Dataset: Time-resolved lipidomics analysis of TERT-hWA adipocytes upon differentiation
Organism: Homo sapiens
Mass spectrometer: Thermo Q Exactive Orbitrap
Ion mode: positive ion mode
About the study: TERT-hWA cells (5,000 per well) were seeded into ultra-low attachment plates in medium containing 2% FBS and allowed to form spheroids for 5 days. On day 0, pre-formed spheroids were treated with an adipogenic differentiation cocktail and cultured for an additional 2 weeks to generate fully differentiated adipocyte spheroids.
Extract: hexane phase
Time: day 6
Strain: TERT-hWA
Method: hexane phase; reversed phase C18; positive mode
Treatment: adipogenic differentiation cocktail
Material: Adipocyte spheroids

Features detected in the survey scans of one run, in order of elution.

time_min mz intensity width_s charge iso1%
18.82 377.3267 4.9e4 32 - -
18.82 567.8928 4.4e4 30 - -
18.86 863.7110 2.1e5 24 1 64
18.86 785.6631 1.3e5 21 1 47
18.86 951.7416 1.0e5 30 1 62
18.86 879.6854 6.3e4 13 - -
18.86 476.9045 4.9e4 46 - -
18.86 563.8223 4.4e4 35 - -
18.86 400.2335 4.4e4 19 - -
18.90 780.7086 1.9e5 24 1 60
18.90 1156.8343 6.6e4 16 - -
18.90 251.1633 6.0e4 372 - -
18.90 262.1653 5.6e4 493 - -
18.90 460.3063 5.2e4 32 - -
18.90 385.2926 4.7e4 22 - -
18.95 959.7470 1.7e5 11 1 72
18.95 975.7207 1.4e5 11 1 75
18.95 349.0603 5.6e4 46 - -
18.95 337.2351 5.3e4 22 - -
18.99 468.8155 6.1e4 46 - -
18.99 408.9180 5.8e4 619 - -
18.99 631.8099 4.5e4 30 - -
18.99 260.1494 4.5e4 21 - -
19.04 1128.8030 2.6e5 16 1 98
19.04 770.8517 1.4e5 724 - -
19.04 889.7258 1.1e5 27 - -
19.04 465.3776 7.0e4 490 - -
19.04 429.3194 4.9e4 46 - -
19.13 909.6693 1.4e5 19 - -
19.13 987.6817 1.4e5 16 - -
19.13 1055.6717 1.2e5 22 - -
19.13 684.8039 8.6e4 503 - -
19.13 338.2690 5.8e4 171 - -
19.17 575.5038 1.8e5 22 1 41
19.17 962.8388 8.7e4 13 - -
19.17 936.6905 8.4e4 14 - -
19.17 400.2976 6.3e4 84 - -
19.17 272.2585 5.9e4 62 - -
19.22 583.3781 1.1e5 186 - -
19.22 911.6728 7.0e4 19 - -
19.22 402.3580 5.7e4 41 - -
19.26 945.7135 6.1e4 19 - -
19.26 263.0814 4.9e4 19 - -
19.31 883.6532 2.3e5 14 1 60
19.31 961.6665 1.7e5 14 1 52
19.31 1029.6586 1.3e5 14 - -
19.31 821.6380 1.1e5 11 - -
19.31 521.4567 1.0e5 22 - -
19.31 959.7927 9.3e4 16 1 64
19.31 1097.6468 7.9e4 14 - -
19.31 1019.6261 5.8e4 11 - -
19.31 285.2980 5.4e4 22 - -
19.31 288.2251 5.2e4 22 - -
19.35 820.8434 2.5e5 14 1 55
19.35 956.8656 1.3e5 27 1 40
19.35 910.6701 1.3e5 22 - -
19.35 951.6405 8.7e4 11 - -
19.35 313.2353 7.8e4 172 - -
19.35 460.3062 5.8e4 57 - -
19.35 288.1803 5.5e4 25 - -
19.35 285.2425 5.3e4 184 - -
19.35 332.3309 4.8e4 24 - -
19.40 751.5627 8.6e4 164 - -
19.40 646.4598 8.0e4 210 - -
19.40 777.8116 5.6e4 11 - -
19.40 557.4457 5.2e4 27 - -
19.44 878.8140 2.1e5 25 1 64
19.44 700.6284 2.0e5 19 1 48
19.44 864.8008 1.2e5 22 - -
19.44 705.5827 1.1e5 25 - -
19.44 936.8025 8.5e4 22 - -
19.49 702.8644 2.2e5 882 - -
19.49 723.6622 1.1e5 33 - -
19.49 448.3507 5.2e4 94 - -
19.49 330.3003 4.5e4 25 - -
19.54 910.7859 2.0e5 33 1 59
19.54 256.1757 6.4e4 574 - -
19.54 762.8209 5.7e4 98 - -
19.58 953.7579 2.6e5 19 1 75
19.58 974.8138 1.2e5 78 1 59
19.58 915.7423 9.0e4 22 - -
19.58 969.7333 8.4e4 11 1 74
19.58 789.6388 7.5e4 11 - -
19.58 260.1939 6.1e4 275 - -
19.58 322.2224 5.1e4 38 - -
19.58 274.2014 5.1e4 35 - -
19.58 385.7754 4.7e4 16 - -
19.63 1129.8055 7.7e4 11 - -
19.63 499.9051 5.6e4 46 - -
19.63 590.3974 5.1e4 35 - -
19.72 692.8356 2.1e5 933 - -
19.72 943.7163 2.1e5 16 1 66
19.72 641.8386 7.9e4 568 - -
19.72 389.2541 6.5e4 30 - -
19.72 293.1735 5.6e4 32 - -
19.72 476.9046 5.0e4 57 - -
19.76 570.4372 1.3e5 38 - -
19.76 267.1582 6.4e4 57 - -
19.76 777.8129 5.7e4 43 - -
19.76 495.8345 5.6e4 30 - -
19.76 332.9993 5.5e4 22 - -
19.76 283.2264 4.6e4 30 - -
19.81 255.0589 2.0e5 43 - -
19.81 384.2079 6.4e4 48 - -
19.81 320.3160 6.4e4 40 - -
19.81 470.8126 5.7e4 21 - -
19.81 818.7806 5.6e4 51 - -
19.81 391.1075 4.8e4 16 - -
19.85 731.5985 1.4e5 11 1 60
19.85 311.2562 6.5e4 38 - -
19.85 787.6792 6.5e4 29 - -
19.85 536.8033 6.4e4 38 - -
19.85 538.8001 5.0e4 19 - -
19.85 594.6023 4.8e4 68 - -
19.90 891.7420 2.4e5 27 1 62
19.90 553.4602 1.7e5 38 1 43
19.90 907.7154 7.6e4 16 - -
19.90 469.3296 6.7e4 35 - -
19.90 686.4404 6.3e4 30 - -
19.90 299.1468 6.2e4 43 - -
19.90 276.8786 5.8e4 48 - -
19.90 271.1155 5.7e4 27 - -
19.90 338.2689 5.6e4 57 - -
19.94 971.7478 2.1e5 19 1 68
19.94 978.8433 9.0e4 27 - -
19.94 350.9873 8.0e4 46 - -
19.94 481.2849 7.8e4 32 - -
19.94 415.2726 7.1e4 29 - -
19.94 400.8278 7.1e4 35 - -
19.94 468.8156 5.9e4 30 - -
19.94 402.8248 5.7e4 40 - -
19.94 335.1748 4.9e4 24 - -
19.99 829.6692 9.1e4 19 - -
19.99 348.9904 9.0e4 43 - -
19.99 422.3267 8.9e4 211 - -
19.99 269.1363 6.9e4 46 - -
20.03 815.7845 1.1e5 16 - -
20.03 917.7558 1.1e5 13 - -
20.03 1128.8021 9.8e4 32 1 92
20.07 1131.8218 7.4e4 24 - -
20.07 465.3774 6.4e4 62 - -
20.07 450.3581 6.3e4 193 - -
20.12 285.2981 5.4e4 43 - -
20.16 916.8330 2.4e5 19 1 59
20.16 782.7237 2.0e5 21 1 54
20.16 976.8317 1.4e5 40 1 65
20.16 937.6998 1.3e5 16 - -
20.16 1015.7147 1.0e5 13 - -
20.16 439.8723 5.2e4 21 - -
20.21 352.2482 8.4e4 262 - -
20.21 915.8185 7.5e4 16 - -
20.21 603.5353 6.4e4 13 - -
20.21 332.2061 6.0e4 59 - -
20.25 310.2229 1.3e5 1261 - -
20.25 875.7180 1.2e5 16 - -
20.25 355.2815 4.8e4 40 - -
20.30 912.8022 2.3e5 43 1 76
20.30 938.8154 1.3e5 40 1 69
20.30 938.7022 1.2e5 24 - -
20.30 296.2073 9.0e4 1041 - -
20.30 366.2641 8.3e4 266 - -
20.30 987.8199 7.6e4 11 - -
20.30 478.1785 7.4e4 43 - -
20.30 984.8951 6.8e4 22 - -
20.30 352.2328 5.9e4 24 - -
20.30 257.0997 5.6e4 86 - -
20.34 891.8187 2.2e5 46 - -
20.34 911.6842 1.9e5 16 1 57
20.34 1057.6879 1.4e5 14 1 68
20.34 560.4234 1.2e5 188 - -
20.34 368.4251 7.3e4 73 - -
20.34 368.2644 5.2e4 35 - -
20.39 577.5189 1.9e5 16 1 44
20.39 989.6993 1.7e5 16 - -
20.43 827.7861 2.0e5 16 - -
20.43 892.7119 1.7e5 11 - -
20.43 812.7729 1.5e5 14 - -
20.43 848.6371 9.5e4 14 - -
20.43 286.2380 7.2e4 811 - -
20.43 317.1937 5.1e4 32 - -
20.48 970.7263 1.5e5 16 1 62
20.48 550.4915 1.4e5 22 - -
20.48 384.3468 5.3e4 16 - -
20.48 368.2921 5.3e4 54 - -
20.52 892.8313 2.5e5 16 1 57
20.52 324.2748 1.7e5 894 - -
20.52 1186.8783 1.0e5 27 1 76
20.52 261.1311 9.6e4 248 - -
20.52 388.2546 7.5e4 555 - -
20.52 295.2117 7.0e4 27 - -
20.52 274.2013 6.3e4 38 - -
20.57 823.6778 1.0e5 13 - -
20.57 272.2220 5.9e4 22 - -
20.57 762.8210 5.1e4 43 - -
20.57 262.1652 5.1e4 46 - -
20.61 1055.9020 6.2e4 11 - -
20.61 429.3192 5.3e4 92 - -
20.66 735.5390 1.4e5 16 - -
20.66 736.5426 1.1e5 43 - -
20.70 957.7891 2.5e5 43 1 59
20.70 909.7317 1.8e5 22 1 60
20.70 400.2334 5.1e4 32 - -
20.75 817.6701 2.1e5 16 1 53
20.75 325.2208 7.6e4 99 - -
20.75 973.7630 7.5e4 35 - -
20.75 355.2886 5.5e4 41 - -
20.79 914.8181 2.6e5 46 - -
20.79 504.3627 5.3e4 48 - -
20.79 277.1419 4.6e4 32 - -
20.88 947.7477 2.5e5 19 1 68
20.88 919.7734 1.2e5 35 1 61
20.88 978.8488 1.1e5 35 1 77
20.88 536.8034 5.5e4 51 - -
20.93 815.7116 1.2e5 37 - -
20.93 851.7079 1.2e5 53 - -
20.93 378.9007 8.0e4 890 - -
20.93 372.1362 5.8e4 75 - -
20.93 359.8592 5.2e4 21 - -
20.93 311.1470 5.1e4 14 - -
20.93 709.5165 5.0e4 27 - -
20.97 921.7325 2.3e5 32 - -
20.97 576.5360 2.2e5 107 - -
20.97 481.2850 8.5e4 27 - -
20.97 415.2726 6.3e4 24 - -
20.97 402.8249 6.2e4 38 - -
20.97 638.6569 6.1e4 94 - -
20.97 752.7916 5.3e4 24 - -
20.97 538.8006 5.1e4 35 - -
20.97 777.8130 5.0e4 51 - -
21.02 857.7016 1.3e5 19 1 58
21.02 945.7892 8.6e4 16 - -
21.02 283.1903 4.9e4 19 - -
21.02 385.7756 4.9e4 27 - -
21.02 394.3013 4.8e4 21 - -
21.06 940.8340 1.7e5 27 1 65
21.06 686.4403 6.0e4 27 - -
21.06 470.8128 5.8e4 27 - -
21.11 310.9131 5.9e4 56 - -
21.11 335.1748 5.7e4 35 - -
21.11 541.4508 5.1e4 40 - -
21.15 450.3584 7.2e4 102 - -
21.15 465.3777 7.0e4 96 - -
21.15 420.9686 5.8e4 56 - -
21.19 975.7608 1.8e5 16 1 61
21.19 958.8805 1.5e5 21 1 70
21.19 972.8967 1.4e5 19 1 67
21.19 944.8652 1.2e5 19 1 85
21.19 896.8027 6.0e4 38 - -
21.19 332.9993 5.9e4 35 - -
21.19 488.9562 5.4e4 64 - -
21.24 915.8217 1.5e5 51 - -
21.24 787.8422 4.6e4 19 - -
21.28 464.3742 1.9e5 934 - -
21.28 603.5353 1.4e5 24 1 40
21.33 876.8733 1.9e5 16 1 53
21.33 682.8070 1.1e5 957 - -
21.33 838.8391 9.8e4 639 - -
21.33 1017.7321 7.2e4 11 - -
21.33 308.2071 5.5e4 45 - -
21.37 946.8805 2.6e5 19 1 67
21.37 577.5195 1.7e5 27 1 44
21.37 939.7156 8.4e4 11 - -
21.37 368.2922 6.4e4 64 - -
21.37 368.4255 5.4e4 99 - -
21.37 381.3411 5.2e4 61 - -
21.42 918.8464 2.0e5 40 1 61
21.42 876.7315 1.6e5 19 1 68
21.42 272.2586 5.4e4 78 - -
21.42 957.8638 5.1e4 24 - -
21.42 285.2982 5.0e4 43 - -
21.46 422.3268 1.0e5 107 - -
21.51 263.0818 5.0e4 40 - -
21.55 959.8052 1.9e5 40 1 58
21.55 551.5022 7.8e4 21 - -
21.55 980.8630 7.7e4 53 1 77
21.55 855.8283 6.2e4 13 - -
21.59 920.8649 1.5e5 19 1 62
21.59 851.7222 8.4e4 13 - -
21.59 893.8340 8.4e4 29 - -
21.59 666.6886 4.5e4 40 - -
21.64 298.2459 5.4e4 19 - -
21.68 921.7893 2.5e5 24 1 64
21.68 942.8487 1.0e5 21 1 60
21.68 557.4463 5.4e4 43 - -
21.73 949.7637 1.0e5 19 - -
21.73 478.1789 6.1e4 88 - -
21.86 911.7482 1.3e5 21 1 51
21.86 285.1314 5.4e4 40 - -
21.86 265.1421 4.8e4 38 - -
21.86 762.8214 4.7e4 13 - -
21.86 272.2224 4.7e4 35 - -
21.86 257.1000 4.6e4 27 - -
21.86 355.2820 4.6e4 21 - -
21.90 311.1471 5.9e4 48 - -
21.90 541.4513 5.1e4 38 - -
21.95 513.3721 4.6e4 16 - -
21.95 850.7325 4.5e4 13 - -
21.99 431.9178 9.0e4 825 - -
21.99 583.3788 7.1e4 27 - -
21.99 442.3031 6.0e4 32 - -
21.99 327.1421 5.1e4 24 - -
21.99 271.1892 4.8e4 24 - -
21.99 283.1904 4.5e4 27 - -
22.04 577.5396 8.7e4 105 - -
22.04 843.7428 8.3e4 27 1 70
22.04 686.4402 6.4e4 48 - -
22.04 271.0333 6.0e4 19 - -
22.04 338.2326 5.0e4 22 - -
22.04 514.8768 4.7e4 21 - -
22.09 951.7795 2.5e5 16 1 67
22.09 351.0998 1.5e5 56 - -
22.09 958.8767 1.5e5 24 1 50
22.09 317.1152 1.5e5 102 - -
22.09 269.1364 7.7e4 105 - -
22.09 885.7330 6.4e4 27 - -
22.09 283.1519 6.1e4 30 - -
22.13 961.8214 1.9e5 16 1 67
22.13 299.1469 7.4e4 97 - -
22.13 349.0605 6.7e4 89 - -
22.13 267.1207 6.4e4 99 - -
22.18 481.2851 8.2e4 51 - -
22.18 274.2016 4.9e4 24 - -
22.18 352.9831 4.8e4 27 - -
22.22 926.7660 9.2e4 30 - -
22.22 942.8501 8.4e4 14 1 80
22.22 394.3015 5.7e4 35 - -
22.22 391.1079 5.7e4 46 - -
22.27 616.8162 1.0e5 978 - -
22.27 651.8675 8.8e4 806 - -
22.27 305.2455 8.0e4 67 - -
22.27 818.7818 6.7e4 313 - -
22.27 422.2903 6.6e4 88 - -
22.27 355.2892 6.3e4 56 - -
22.27 310.9133 5.5e4 59 - -
22.27 974.8137 5.4e4 38 - -
22.31 614.8195 1.5e5 383 - -
22.31 933.8632 1.2e5 40 - -
22.31 402.8249 1.1e5 663 - -
22.31 362.7596 7.9e4 62 - -
22.31 538.8005 6.7e4 324 - -
22.31 536.8036 6.6e4 337 - -
22.31 689.6942 6.5e4 19 - -
22.31 560.5216 6.0e4 81 - -
22.31 631.8098 5.8e4 268 - -
22.31 476.4193 5.6e4 16 - -
22.31 272.2225 5.6e4 254 - -
22.31 332.3316 5.5e4 143 - -
22.31 604.7906 5.5e4 273 - -
22.36 259.2422 2.5e5 16 - -
22.36 459.3029 2.5e5 711 1 36
22.36 314.2692 2.3e5 196 - -
22.36 287.2735 2.1e5 16 - -
22.36 658.6518 2.1e5 16 1 49
22.36 490.8700 1.9e5 353 - -
22.36 583.8797 1.7e5 658 - -
22.36 268.2121 1.7e5 425 - -
22.36 313.2892 1.6e5 16 - -
22.36 285.2579 1.5e5 13 - -
22.36 403.2331 1.5e5 81 - -
22.36 313.2740 1.4e5 754 - -
22.36 273.2579 1.3e5 13 - -
22.36 1025.9909 1.2e5 13 - -
22.36 386.1518 1.2e5 563 - -
22.36 301.2883 1.1e5 11 - -
22.36 286.9075 1.1e5 490 - -
22.36 468.8157 8.6e4 708 - -
22.36 284.2667 8.6e4 1194 - -
22.36 516.4270 7.9e4 70 - -
22.36 326.3422 7.3e4 54 - -
22.36 329.1577 6.9e4 51 - -
22.36 400.2333 6.2e4 56 - -
22.36 355.2818 5.9e4 19 - -
22.36 964.7855 5.5e4 27 - -
22.36 384.3478 5.3e4 108 - -
22.40 478.8445 2.3e5 388 - -
22.40 562.3665 2.0e5 824 1 42
22.40 546.8321 2.0e5 369 - -
22.40 515.8925 1.6e5 377 - -
22.40 548.8291 1.5e5 364 - -
22.40 363.2529 1.5e5 100 - -
22.40 982.8803 1.4e5 21 1 57
22.40 369.3140 1.2e5 13 - -
22.40 429.4092 1.2e5 13 - -
22.40 306.2428 9.6e4 974 - -
22.40 400.8280 9.0e4 706 - -
22.40 352.3062 9.0e4 889 - -
22.40 263.0818 8.1e4 530 - -
22.40 290.2846 7.1e4 1199 - -
22.40 283.1756 6.6e4 43 - -
22.40 470.4358 6.6e4 11 - -
22.40 583.3783 6.0e4 320 - -
22.40 519.3606 5.7e4 21 - -
22.45 422.8823 2.4e5 383 - -
22.45 696.6076 2.4e5 29 1 56
22.45 447.9047 2.2e5 383 - -
22.45 412.8537 2.0e5 390 - -
22.45 679.6276 1.8e5 19 - -
22.45 300.2901 1.8e5 1207 - -
22.45 505.8638 1.4e5 383 - -
22.45 298.3471 1.3e5 640 - -
